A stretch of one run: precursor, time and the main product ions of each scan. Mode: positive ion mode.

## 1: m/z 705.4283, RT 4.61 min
- top [> 70 %]: 705.421	365.136
- mid [10–30 %]: 702.942	366.139
- low [≤ 10 %]: 703.443	702.413	694.429	367.142	335.257	291.232	265.164	247.204	243.150	221.138	199.123	177.111	155.098	133.083	131.067	121.061	89.055	87.039

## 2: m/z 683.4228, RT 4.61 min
- top [> 70 %]: 681.432	680.928	177.110	133.082
- high [30–70 %]: 680.399	291.232	221.138	89.055
- mid [10–30 %]: 366.141	365.134	311.201	292.235	265.165	247.205	243.152	199.124	165.088	155.097	146.091	124.078	121.062	87.039

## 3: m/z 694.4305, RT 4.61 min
- top [> 70 %]: 232.129	177.110	133.083
- high [30–70 %]: 694.427	691.899	691.396	451.229	407.206	355.227	333.219	311.201	291.231	276.156	254.142	247.206	210.117	188.101	166.089	144.075	89.054
- mid [10–30 %]: 692.401	221.139

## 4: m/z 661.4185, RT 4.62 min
- top [> 70 %]: 658.907	177.111	133.083
- high [30–70 %]: 659.417	658.385	291.232	247.205	221.137	199.124	89.055
- mid [10–30 %]: 650.405	365.135	265.164	243.151	209.116	175.095	165.088	155.098	131.067	124.079	121.061	87.039

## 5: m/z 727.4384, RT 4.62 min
- top [> 70 %]: 727.435
- mid [10–30 %]: 724.956
- low [≤ 10 %]: 725.457	725.337	724.426	716.946	716.440	694.929	451.229	291.229	265.163	247.204	243.151	221.136	199.124	188.103	177.110	166.088	155.098	133.083	89.055	87.038

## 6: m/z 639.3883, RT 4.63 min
- top [> 70 %]: 639.381
- low [≤ 10 %]: 637.405	636.900	636.370	628.891	628.393	291.231	265.163	247.205	243.151	221.137	199.124	177.111	166.088	165.090	155.097	146.091	133.082	124.076	121.063	89.054	87.039

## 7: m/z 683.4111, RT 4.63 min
- top [> 70 %]: 683.409
- low [≤ 10 %]: 681.432	680.927	680.402	672.918	672.411	365.136	291.230	265.165	247.206	243.152	232.125	221.139	199.127	177.110	175.095	166.089	165.088	155.098	133.082	124.076	89.054

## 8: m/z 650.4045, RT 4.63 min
- top [> 70 %]: 133.082	89.055
- high [30–70 %]: 647.871	647.370	451.231	407.206	355.228	337.105	311.204	291.231	276.155	232.127	188.101	177.111	166.088	144.074
- mid [10–30 %]: 648.365	495.257	254.141	247.204	210.115	85.097

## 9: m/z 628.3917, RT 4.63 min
- top [> 70 %]: 133.083	89.055
- high [30–70 %]: 625.359	451.230	291.230	254.142	232.131	188.102	177.112	166.089	144.073
- mid [10–30 %]: 628.391	625.859	565.323	495.255	407.206	333.214	311.203	276.153	247.204	210.117	85.096

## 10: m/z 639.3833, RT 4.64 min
- top [> 70 %]: 639.383
- low [≤ 10 %]: 637.404	636.902	636.375	628.891	628.382	451.228	291.232	265.164	247.206	221.138	210.116	209.115	199.123	188.104	177.110	165.089	155.096	133.083	124.076	89.054	87.039

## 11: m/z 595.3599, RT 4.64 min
- top [> 70 %]: 595.356
- low [≤ 10 %]: 593.377	592.878	592.347	584.866	584.365	291.231	247.205	243.150	221.137	199.123	177.111	166.090	165.087	155.097	144.072	133.083	124.077	121.060	89.055	87.039	85.096

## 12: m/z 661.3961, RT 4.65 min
- top [> 70 %]: 661.395
- low [≤ 10 %]: 659.724	659.423	659.058	658.915	658.722	658.387	650.905	650.403	628.384	365.136	291.229	247.203	243.149	221.137	199.124	177.109	165.087	133.082	89.056	87.040	85.095

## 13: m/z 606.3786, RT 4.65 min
- top [> 70 %]: 603.346	133.083
- high [30–70 %]: 603.844	543.806	451.233	407.203	333.215	291.234	254.144	247.205	232.130	221.137	210.116	188.102	177.111	166.089	89.055	85.096
- mid [10–30 %]: 604.348	602.841	495.257	165.089

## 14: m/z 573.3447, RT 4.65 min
- top [> 70 %]: 573.344
- low [≤ 10 %]: 571.365	571.007	570.859	570.669	570.335	562.353	291.232	265.166	247.205	243.150	221.139	199.125	177.111	165.089	155.097	144.073	133.082	127.146	121.060	89.055	85.096

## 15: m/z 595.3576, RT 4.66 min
- top [> 70 %]: 595.356
- low [≤ 10 %]: 593.378	592.874	592.345	584.361	451.231	291.232	247.207	243.151	221.136	210.113	199.123	177.111	166.089	165.088	155.098	133.083	124.077	89.055	87.039	85.096	80.049

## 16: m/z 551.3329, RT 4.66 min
- top [> 70 %]: 551.330
- low [≤ 10 %]: 549.345	548.822	548.322	540.339	451.230	291.234	247.206	243.152	221.137	199.125	188.102	177.110	165.090	155.097	133.082	124.077	121.061	102.062	89.055	87.039	85.097

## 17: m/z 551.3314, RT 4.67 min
- top [> 70 %]: 551.330
- low [≤ 10 %]: 549.350	548.825	548.322	540.336	291.232	247.205	243.153	221.138	199.124	177.110	166.089	165.089	155.097	144.072	133.083	127.144	124.078	121.060	89.055	87.038	85.097

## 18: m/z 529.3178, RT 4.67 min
- top [> 70 %]: 529.317
- low [≤ 10 %]: 527.328	526.977	526.813	526.643	526.307	518.323	291.229	247.206	221.138	210.116	209.115	199.121	183.174	177.111	165.089	155.098	133.083	124.078	121.063	89.055	85.096

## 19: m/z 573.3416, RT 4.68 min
- top [> 70 %]: 573.343
- low [≤ 10 %]: 571.345	571.003	570.871	570.667	570.336	562.342	337.103	291.229	247.202	232.130	221.137	199.125	188.102	177.112	166.087	155.098	144.077	133.081	102.065	89.056	85.095

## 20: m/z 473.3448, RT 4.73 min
- top [> 70 %]: 473.345
- low [≤ 10 %]: 471.309

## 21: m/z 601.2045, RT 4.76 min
- top [> 70 %]: 601.204
- low [≤ 10 %]: 599.346	598.389	597.388	584.437	518.378	505.302	480.177	479.165	415.247	399.237	382.093	381.095	365.136	305.243	261.110	233.077	221.135	177.110	146.092	133.083	89.055

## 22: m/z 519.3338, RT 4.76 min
- top [> 70 %]: 517.372
- high [30–70 %]: 519.333
- low [≤ 10 %]: 516.321	177.111	133.084	89.054

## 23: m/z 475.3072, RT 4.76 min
- top [> 70 %]: 473.345
- high [30–70 %]: 475.306
- low [≤ 10 %]: 472.798	472.301	177.111	133.084	89.053

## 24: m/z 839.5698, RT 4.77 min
- top [> 70 %]: 839.569
- low [≤ 10 %]: 837.550	836.622	835.618

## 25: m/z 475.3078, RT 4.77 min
- top [> 70 %]: 475.307	473.346
- low [≤ 10 %]: 472.798	472.299	221.139	177.109	133.083	89.056

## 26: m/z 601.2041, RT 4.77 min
- top [> 70 %]: 601.205
- low [≤ 10 %]: 599.358	598.387	591.361	480.172	479.174	382.097	381.095	365.131	283.263	234.082	233.075	133.082	124.078	89.055

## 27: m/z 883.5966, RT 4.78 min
- top [> 70 %]: 883.596
- low [≤ 10 %]: 881.579	880.640	879.652

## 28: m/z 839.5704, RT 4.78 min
- top [> 70 %]: 839.571
- low [≤ 10 %]: 836.617	835.625

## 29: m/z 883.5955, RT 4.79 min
- top [> 70 %]: 883.596
- low [≤ 10 %]: 880.661	879.646	89.055

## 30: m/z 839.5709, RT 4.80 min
- top [> 70 %]: 839.569
- low [≤ 10 %]: 836.623	835.617	133.082

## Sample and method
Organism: Homo sapiens
MS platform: maXis
Sample: material: skin; clinical group: healthy
Study: DrugMetabolism
